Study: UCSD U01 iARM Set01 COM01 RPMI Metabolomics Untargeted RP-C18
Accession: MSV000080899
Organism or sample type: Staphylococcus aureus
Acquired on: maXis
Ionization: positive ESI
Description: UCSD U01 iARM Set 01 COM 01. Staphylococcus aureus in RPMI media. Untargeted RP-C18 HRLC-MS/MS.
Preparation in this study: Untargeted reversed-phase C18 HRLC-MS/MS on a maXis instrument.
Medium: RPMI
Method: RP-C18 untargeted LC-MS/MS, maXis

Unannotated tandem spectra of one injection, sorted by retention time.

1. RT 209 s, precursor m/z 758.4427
70.075;5
199.121;8
217.147;18
227.116;25
229.132;5
245.142;14
247.144;5
268.181;12
344.200;100
345.203;19
491.274;9
588.331;40
589.333;15
758.444;13

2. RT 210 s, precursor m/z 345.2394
70.075;21
86.106;6
110.081;100
111.085;6
138.078;9
178.146;38
183.162;6
206.142;7
223.169;76
224.172;10
229.169;14
251.165;49
252.169;6
330.211;6

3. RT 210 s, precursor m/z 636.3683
70.075;12
116.081;13
120.091;16
136.087;9
233.143;100
233.179;21
234.146;16
261.139;79
261.175;17
262.141;14
279.150;24
358.232;9
376.206;39
377.209;9

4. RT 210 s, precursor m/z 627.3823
70.075;8
155.094;24
217.147;25
229.169;82
230.172;11
245.143;21
286.192;41
287.196;7
337.242;6
383.249;100
384.252;23
527.827;8
530.323;10
627.379;20

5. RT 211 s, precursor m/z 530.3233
70.075;9
120.091;6
127.097;30
155.093;49
156.096;4
229.169;100
230.172;14
284.155;7
302.167;6

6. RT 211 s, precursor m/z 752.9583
215.153;32
217.147;19
227.117;24
245.143;14
268.181;11
326.189;10
340.180;15
344.200;100
453.268;12
489.259;11
491.274;10
588.331;35
653.393;10
751.401;11

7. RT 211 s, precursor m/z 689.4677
110.082;16
183.162;12
211.158;15
223.169;37
224.173;5
229.169;100
230.172;12
251.165;48
252.168;7
439.314;25
440.318;7
461.311;17
462.314;6
689.467;37

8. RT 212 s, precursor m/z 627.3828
70.075;12
155.093;26
183.162;12
217.148;26
227.118;12
229.169;92
230.171;12
245.143;23
286.192;41
344.200;16
383.249;100
384.252;22
530.322;12
627.380;26

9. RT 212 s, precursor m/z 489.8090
70.075;19
86.107;17
173.141;54
198.137;14
201.137;11
226.133;61
227.136;10
229.169;100
230.172;12
326.225;52
340.180;73
341.182;11
425.273;12
453.269;26

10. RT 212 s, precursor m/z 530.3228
70.075;10
120.091;7
127.097;33
155.093;50
156.096;5
229.169;100
230.172;14
284.154;8
302.167;6

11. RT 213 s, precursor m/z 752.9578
215.153;100
216.156;13
217.148;13
226.133;23
227.117;16
316.204;15
340.180;44
344.200;64
425.272;12
453.269;36
588.331;23
638.381;26
653.393;30
654.396;12

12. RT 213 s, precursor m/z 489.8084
70.075;21
86.106;16
173.141;57
198.138;14
226.133;60
227.135;11
229.169;100
230.171;16
326.226;56
327.227;10
340.180;75
341.181;16
425.274;11
453.267;22

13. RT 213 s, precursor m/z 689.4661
70.076;8
86.107;8
110.081;14
183.162;19
211.158;18
223.170;34
229.169;100
230.171;11
251.165;47
252.169;7
326.226;9
439.314;22
461.310;15
689.468;34

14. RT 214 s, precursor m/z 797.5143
197.142;18
226.134;30
230.128;52
325.204;31
339.221;26
354.185;20
438.294;25
439.282;17
467.274;26
468.270;37
567.342;50
568.347;17
680.431;30
797.514;100

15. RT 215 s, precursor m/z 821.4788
155.094;14
169.146;39
215.153;87
272.177;43
338.153;40
385.265;38
409.230;49
437.226;100
438.229;24
550.314;47
551.318;16
581.394;27
607.338;35
608.342;13

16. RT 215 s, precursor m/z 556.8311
70.075;61
171.162;83
199.121;65
217.147;57
227.117;74
229.169;65
230.128;59
245.143;73
263.154;90
326.225;56
332.165;77
342.201;68
360.211;100
455.288;99

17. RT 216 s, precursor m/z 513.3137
70.075;16
120.092;26
171.162;34
195.126;15
217.148;26
245.131;100
246.134;14
342.200;42
343.204;11
358.233;13
427.293;20
455.290;40
456.293;13
472.317;17

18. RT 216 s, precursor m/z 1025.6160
245.129;4
342.200;7
373.192;5
455.289;9
583.353;32
584.355;11
653.434;8
781.499;40
782.502;18
783.505;4
827.470;100
828.473;45
829.476;11
1025.616;66

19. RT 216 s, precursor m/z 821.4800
155.094;14
169.146;47
215.153;93
272.177;43
338.154;45
385.266;34
409.230;53
410.233;13
437.226;100
438.229;25
550.315;43
551.319;14
581.396;25
607.340;31

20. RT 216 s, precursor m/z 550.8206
70.075;16
136.087;36
155.094;30
183.163;20
213.101;17
217.148;21
230.128;100
231.132;13
235.159;19
245.144;17
252.150;17
337.242;42
365.239;22
399.225;11

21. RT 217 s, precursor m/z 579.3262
70.075;21
86.107;9
116.081;12
141.115;9
167.094;11
169.110;10
183.163;12
185.106;9
212.118;15
229.170;100
230.173;13
256.145;11
309.163;16
534.247;18

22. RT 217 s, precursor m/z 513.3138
70.075;18
120.092;27
171.162;34
195.126;16
217.148;27
245.131;100
246.134;14
342.201;44
343.203;11
358.233;14
427.293;20
455.290;40
456.293;13
472.317;18

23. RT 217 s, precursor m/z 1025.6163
245.129;5
342.201;7
373.192;5
455.289;11
583.353;34
584.356;11
653.434;8
682.426;4
781.499;38
782.503;18
827.471;100
828.474;45
829.477;11
1025.617;56

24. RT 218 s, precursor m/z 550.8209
70.075;16
136.087;36
155.094;30
183.163;22
213.101;18
217.148;23
230.129;100
231.132;12
235.159;20
245.144;17
252.150;16
263.155;12
337.243;39
365.239;22

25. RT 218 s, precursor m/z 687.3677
70.075;9
167.094;9
185.105;7
189.100;8
212.117;20
217.096;28
229.170;100
230.173;14
288.136;9
309.164;9
440.273;15
534.247;23
535.250;8
647.336;7

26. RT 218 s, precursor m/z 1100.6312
230.128;10
337.243;14
360.212;5
365.239;28
366.242;5
440.274;6
594.355;86
595.358;27
609.370;12
838.487;32
839.491;14
871.514;16
872.516;7
1100.632;100

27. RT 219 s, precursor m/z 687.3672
70.075;12
167.094;11
185.106;7
189.100;8
212.117;20
217.096;27
229.170;100
230.172;14
288.136;10
309.164;9
440.274;16
534.247;23
535.250;7
647.337;7

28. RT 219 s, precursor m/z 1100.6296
230.128;10
337.242;14
360.211;6
365.238;28
366.241;6
440.274;6
594.354;89
595.357;27
609.370;13
838.486;33
839.489;14
871.514;16
872.517;8
1100.631;100

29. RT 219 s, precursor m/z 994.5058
233.143;25
261.139;61
358.156;22
376.207;100
377.210;22
484.302;17
489.296;23
505.229;31
506.216;25
618.319;49
619.306;48
620.309;16
879.437;17
994.506;30

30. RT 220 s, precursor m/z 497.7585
70.075;52
86.106;32
116.081;100
120.092;32
136.087;94
183.161;19
185.068;28
211.157;18
217.148;21
229.169;23
230.092;34
233.142;35
358.155;19
359.142;30

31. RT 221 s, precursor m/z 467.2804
70.076;30
86.106;18
110.081;100
116.081;83
164.096;15
183.161;28
211.159;13
212.116;18
217.099;14
223.170;24
229.170;28
245.093;19
251.166;27
380.217;25

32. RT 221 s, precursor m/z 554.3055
70.075;53
116.081;31
136.087;78
155.094;55
183.163;69
211.158;28
217.148;40
229.169;83
230.128;100
231.114;43
235.159;27
245.143;31
337.243;54
365.238;29

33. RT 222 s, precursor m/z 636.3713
70.075;48
116.081;32
147.088;30
166.066;33
169.146;33
183.162;32
197.142;30
211.158;33
213.138;50
227.118;34
229.170;78
230.129;42
244.144;100
245.143;37

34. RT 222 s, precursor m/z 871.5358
213.173;9
217.148;15
227.117;19
245.143;14
284.213;9
316.184;9
344.201;100
345.204;19
491.275;9
528.346;11
588.332;59
589.335;21
659.373;19
871.535;30

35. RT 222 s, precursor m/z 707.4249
70.075;18
116.081;29
141.114;19
183.162;27
186.137;100
211.159;43
214.132;28
229.169;31
230.129;27
244.144;26
284.141;26
438.261;21
600.867;40
601.366;31

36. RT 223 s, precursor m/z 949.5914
213.138;100
214.140;14
215.152;8
229.170;11
230.129;8
244.145;8
340.179;6
440.274;21
453.270;9
638.384;8
653.395;15
684.404;8
946.543;7
947.548;7

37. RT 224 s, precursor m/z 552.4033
70.075;15
86.106;7
136.088;7
155.094;5
183.163;42
211.159;48
212.162;7
229.170;100
230.129;12
230.174;13
324.247;10
337.242;7
342.259;5
552.404;13

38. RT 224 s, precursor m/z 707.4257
116.081;32
183.163;33
186.137;100
211.158;39
214.133;20
229.169;50
244.144;24
284.142;32
326.226;21
381.715;20
397.230;19
543.332;19
600.867;35
601.366;28

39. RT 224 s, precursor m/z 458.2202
70.075;19
86.106;7
110.082;12
129.113;5
154.061;6
183.162;8
202.068;10
215.154;4
229.170;100
230.173;11
251.166;8
366.200;5

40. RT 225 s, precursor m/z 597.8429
70.076;51
110.082;45
116.081;52
120.092;41
183.162;57
189.100;36
199.121;41
211.157;48
217.096;58
227.118;47
229.169;100
244.144;72
245.133;70
583.350;51

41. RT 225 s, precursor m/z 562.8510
120.092;37
171.162;87
199.122;67
217.148;39
227.118;78
229.133;35
245.144;57
342.201;79
344.202;94
427.294;38
455.289;100
456.293;30
472.317;53
555.358;33

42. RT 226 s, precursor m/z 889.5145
217.146;9
229.167;23
245.140;10
263.152;9
286.190;10
360.208;9
383.245;100
384.249;22
399.220;6
530.318;5
627.374;41
628.378;15
889.515;29

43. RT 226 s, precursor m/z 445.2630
70.075;19
120.091;13
127.096;11
136.085;100
137.089;10
155.092;38
217.145;46
229.167;62
230.172;10
235.157;30
245.141;31
286.190;19
383.245;22
399.217;17

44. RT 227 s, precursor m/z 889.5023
217.142;9
229.164;24
235.153;4
245.137;10
263.149;9
286.186;11
360.203;9
383.240;100
384.243;21
399.215;6
530.311;6
627.366;40
628.369;16
889.503;29

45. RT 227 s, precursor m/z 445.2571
70.074;24
120.088;9
127.094;12
136.083;100
137.086;9
155.090;34
217.142;49
229.164;61
230.167;9
235.153;25
245.138;27
286.186;20
383.241;16
399.213;12

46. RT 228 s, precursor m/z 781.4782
70.074;40
183.157;44
197.137;35
211.154;47
215.148;28
217.129;47
226.128;29
229.163;100
230.124;64
244.137;72
245.124;99
326.216;30
344.190;35
583.339;43

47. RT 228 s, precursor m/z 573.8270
70.074;66
171.158;100
199.116;78
199.153;51
217.142;40
227.112;66
229.127;37
229.164;59
245.136;53
342.192;64
344.193;84
455.275;70
472.306;45
474.757;50

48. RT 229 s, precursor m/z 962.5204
217.142;19
227.111;32
245.137;22
268.175;16
326.181;60
471.236;23
473.252;17
548.285;100
549.289;30
570.307;26
740.416;25
792.412;77
793.415;35
962.520;71

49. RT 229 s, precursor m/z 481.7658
70.073;11
120.088;100
121.093;9
143.126;7
199.116;21
217.143;40
223.117;17
227.112;42
229.164;11
245.137;38
268.175;10
326.181;20
374.184;7
471.238;13

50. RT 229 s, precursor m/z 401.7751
70.074;19
86.105;13
110.080;50
166.069;36
183.157;19
223.165;40
229.163;36
234.135;27
243.144;18
251.160;100
252.162;14
261.142;20
364.247;40
376.209;23

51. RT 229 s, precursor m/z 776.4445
197.137;11
230.123;21
245.123;100
246.126;13
296.207;16
331.172;15
342.192;10
455.277;12
583.339;37
584.341;13
626.366;10
707.427;11
725.436;22
726.440;10

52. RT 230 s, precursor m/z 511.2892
70.074;45
116.079;25
120.088;27
171.157;28
195.122;14
217.142;23
229.164;15
245.124;100
283.138;58
342.191;43
358.223;14
427.284;20
455.276;32
472.305;16

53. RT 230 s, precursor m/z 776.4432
197.137;10
230.122;22
245.122;100
246.125;12
296.207;16
331.171;14
342.191;10
395.276;10
455.277;13
583.338;33
584.341;14
626.368;10
707.427;10
725.437;20

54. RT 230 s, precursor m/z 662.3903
70.074;9
197.137;7
199.116;8
229.163;7
245.123;100
246.126;13
296.207;8
298.187;20
342.192;13
397.255;26
455.278;14
496.326;24
583.339;21
584.340;8

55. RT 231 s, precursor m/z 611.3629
70.074;11
169.141;16
197.137;31
201.131;9
245.123;100
246.126;15
296.207;31
342.192;20
395.276;15
427.283;8
455.277;16
492.331;9
583.337;23
584.341;10

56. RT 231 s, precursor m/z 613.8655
70.073;11
120.089;8
169.142;16
197.137;28
245.123;100
246.126;13
296.206;29
342.192;19
395.275;14
427.283;8
455.278;15
492.330;8
583.339;19
584.343;8

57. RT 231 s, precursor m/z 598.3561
70.074;66
120.088;45
143.126;35
171.121;74
183.157;32
199.117;34
217.142;100
227.112;39
229.164;63
245.134;80
342.192;47
344.193;46
455.279;39
583.338;53

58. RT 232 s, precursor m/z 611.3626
70.074;14
120.089;8
169.142;17
197.137;33
245.123;100
246.126;13
296.206;29
342.191;20
395.276;15
427.280;8
455.278;17
492.331;9
583.338;19
584.339;8

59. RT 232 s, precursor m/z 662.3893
70.074;18
86.104;9
197.138;9
199.117;11
229.163;15
244.139;19
245.123;100
246.125;12
298.187;18
342.192;16
397.257;27
455.277;12
496.327;21
583.338;18

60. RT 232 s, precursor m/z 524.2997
70.073;41
110.079;46
130.072;26
169.084;65
181.106;36
183.158;28
215.148;100
225.147;49
229.164;85
266.136;30
282.169;74
310.165;94
395.241;54
411.215;38

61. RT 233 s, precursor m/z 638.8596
70.074;17
86.104;13
110.078;12
116.078;15
155.089;12
183.156;22
186.131;10
203.112;15
211.152;14
217.141;12
229.164;100
230.166;10
244.138;12
245.127;22

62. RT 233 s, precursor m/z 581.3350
70.073;23
110.079;21
116.078;22
120.089;14
182.053;14
183.157;32
211.153;18
226.127;12
229.163;100
230.165;16
245.127;16
251.160;14
263.079;13
326.215;15

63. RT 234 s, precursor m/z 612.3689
70.074;33
120.089;29
171.157;72
197.137;35
199.116;38
199.153;100
227.111;56
229.126;26
245.124;98
342.191;49
344.192;86
455.277;50
583.337;76
584.342;31

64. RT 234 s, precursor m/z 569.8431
70.073;34
120.088;39
171.157;34
185.174;46
199.115;25
213.169;38
217.142;29
227.110;36
229.164;62
245.124;100
342.190;55
358.214;27
455.276;53
472.304;27

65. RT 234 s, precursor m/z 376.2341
91.061;5
106.074;29
118.074;11
130.095;4
174.135;100
175.139;15
217.142;21
218.146;4
231.159;30
259.153;8
263.147;46
264.151;6
376.237;6

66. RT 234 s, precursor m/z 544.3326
70.074;50
110.079;70
116.079;88
127.093;87
155.089;100
183.158;69
211.153;32
223.164;36
229.163;93
251.159;30
279.154;36
348.212;32
392.238;26
461.300;32

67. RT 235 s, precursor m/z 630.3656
70.073;11
110.079;8
120.089;9
183.158;18
187.117;17
211.153;12
215.112;8
229.163;100
230.167;13
244.138;14
245.127;11
251.158;8
255.115;8
283.117;9

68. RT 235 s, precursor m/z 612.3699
120.089;20
171.158;78
199.116;38
199.152;100
217.142;21
227.111;51
229.127;25
245.133;31
342.191;44
344.192;79
427.282;20
455.276;41
583.338;67
584.340;30

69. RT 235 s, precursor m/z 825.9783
199.116;15
227.112;33
230.123;28
296.207;21
331.171;19
344.192;100
345.195;20
455.277;14
583.339;48
584.341;18
626.365;20
707.424;19
725.436;42
726.438;20

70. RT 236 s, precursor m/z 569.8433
70.073;42
116.078;22
120.087;24
171.159;27
183.157;27
185.173;26
213.168;23
217.143;34
229.163;100
245.126;63
342.190;34
344.193;22
455.277;36
472.302;25

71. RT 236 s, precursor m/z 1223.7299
342.192;12
344.192;14
455.278;13
472.253;13
583.338;46
584.343;16
682.406;11
752.488;21
880.550;58
881.551;28
926.519;100
927.523;46
928.524;15
1223.730;100

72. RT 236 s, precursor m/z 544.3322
70.073;47
110.080;54
116.079;68
120.088;41
127.094;56
155.089;56
183.157;47
211.118;27
223.162;21
229.163;100
230.167;19
251.159;24
348.214;27
392.238;21

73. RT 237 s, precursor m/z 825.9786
199.116;19
227.111;36
230.123;32
296.206;25
331.172;21
344.192;100
345.195;19
455.276;17
583.338;52
584.341;19
626.366;18
707.425;17
725.435;38
726.438;17

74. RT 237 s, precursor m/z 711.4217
199.117;31
227.111;46
229.126;17
247.138;10
298.185;22
342.191;13
344.192;100
345.195;18
397.255;32
455.278;15
496.325;32
497.329;10
583.338;33
584.342;14

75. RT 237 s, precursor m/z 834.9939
199.116;18
227.111;35
230.123;34
244.139;21
245.124;27
296.206;23
331.171;19
344.192;100
345.194;18
583.337;48
626.367;18
707.427;17
725.436;41
726.438;17

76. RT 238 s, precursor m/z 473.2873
70.074;28
118.072;32
145.111;13
174.136;90
175.140;14
215.129;58
215.144;57
229.164;18
231.157;100
232.159;13
259.154;53
260.157;13
360.203;58
361.207;16

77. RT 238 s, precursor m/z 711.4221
70.073;12
199.116;41
227.111;51
229.127;23
296.207;12
298.186;32
342.191;17
344.192;100
345.195;19
397.255;39
455.277;20
496.325;34
583.337;35
584.341;14

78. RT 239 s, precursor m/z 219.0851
103.063;7
118.074;8
128.058;12
130.074;92
131.078;9
132.053;100
133.059;5
145.084;8
146.068;17
156.051;21
157.087;21
158.068;16
173.080;9
174.064;28

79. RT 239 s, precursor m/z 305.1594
130.073;69
132.052;99
133.055;9
146.068;15
156.054;12
157.084;49
158.068;100
159.071;9
173.077;14
174.064;24
175.094;39
186.136;9
219.085;55
243.158;13

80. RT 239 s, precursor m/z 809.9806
186.132;13
200.148;7
211.153;8
229.164;18
245.124;7
263.148;36
264.153;8
284.133;8
326.218;7
344.191;11
360.202;100
361.205;26
700.914;9
701.412;9

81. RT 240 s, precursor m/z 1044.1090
245.122;100
246.125;11
342.191;9
355.172;7
373.183;6
455.276;11
472.304;6
583.337;36
584.340;12
638.365;7
827.448;40
828.452;19
865.496;6
1032.633;9

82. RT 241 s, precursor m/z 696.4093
70.073;12
86.104;11
120.089;12
200.148;46
217.143;11
228.143;12
245.122;100
246.127;13
342.191;23
409.254;12
427.283;11
455.278;20
583.337;34
638.368;19

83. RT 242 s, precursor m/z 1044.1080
245.122;100
246.126;11
342.192;8
355.172;7
373.182;7
455.276;11
472.304;6
583.338;37
584.341;12
638.365;8
827.448;41
828.452;19
865.497;7
1032.632;10

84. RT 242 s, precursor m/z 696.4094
70.073;12
120.089;11
200.148;49
228.143;10
229.164;13
245.122;100
246.126;11
342.191;24
409.257;11
427.281;10
455.278;20
583.337;31
584.339;11
638.363;17

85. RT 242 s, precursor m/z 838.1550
226.127;8
245.122;100
246.125;13
340.171;15
342.191;13
453.256;16
455.277;14
472.304;8
583.337;38
584.341;14
638.365;11
653.377;18
827.448;19
828.453;9

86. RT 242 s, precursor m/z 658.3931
70.073;19
120.089;16
211.152;13
217.142;17
227.112;14
229.163;18
245.123;100
246.125;14
296.207;13
342.189;30
344.192;20
455.276;19
583.339;34
584.344;13

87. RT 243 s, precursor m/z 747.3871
70.074;14
86.104;9
116.078;10
229.163;28
233.138;100
234.140;14
245.125;13
261.133;46
262.137;9
279.143;13
344.193;18
372.202;9
376.198;40
469.256;15

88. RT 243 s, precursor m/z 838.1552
226.127;8
245.122;100
246.125;13
340.171;14
342.190;14
453.257;15
455.276;14
472.302;7
583.338;37
584.340;13
638.365;11
653.377;17
827.449;15
828.451;9

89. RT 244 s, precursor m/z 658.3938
70.074;19
120.089;14
169.141;12
183.157;16
197.137;13
217.142;15
227.112;14
229.162;15
245.122;100
342.190;23
344.191;14
455.279;17
583.338;25
584.339;14

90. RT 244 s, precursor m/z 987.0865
229.162;9
245.122;100
246.126;10
342.190;10
344.192;6
355.172;6
373.180;6
455.276;10
472.303;5
583.337;36
584.339;13
751.449;6
827.448;26
828.450;12

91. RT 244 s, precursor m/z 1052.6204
229.163;5
245.122;100
246.124;11
342.191;8
344.193;6
355.173;6
373.183;9
455.277;11
583.337;38
584.340;14
638.364;6
827.447;45
828.451;19
1032.633;7
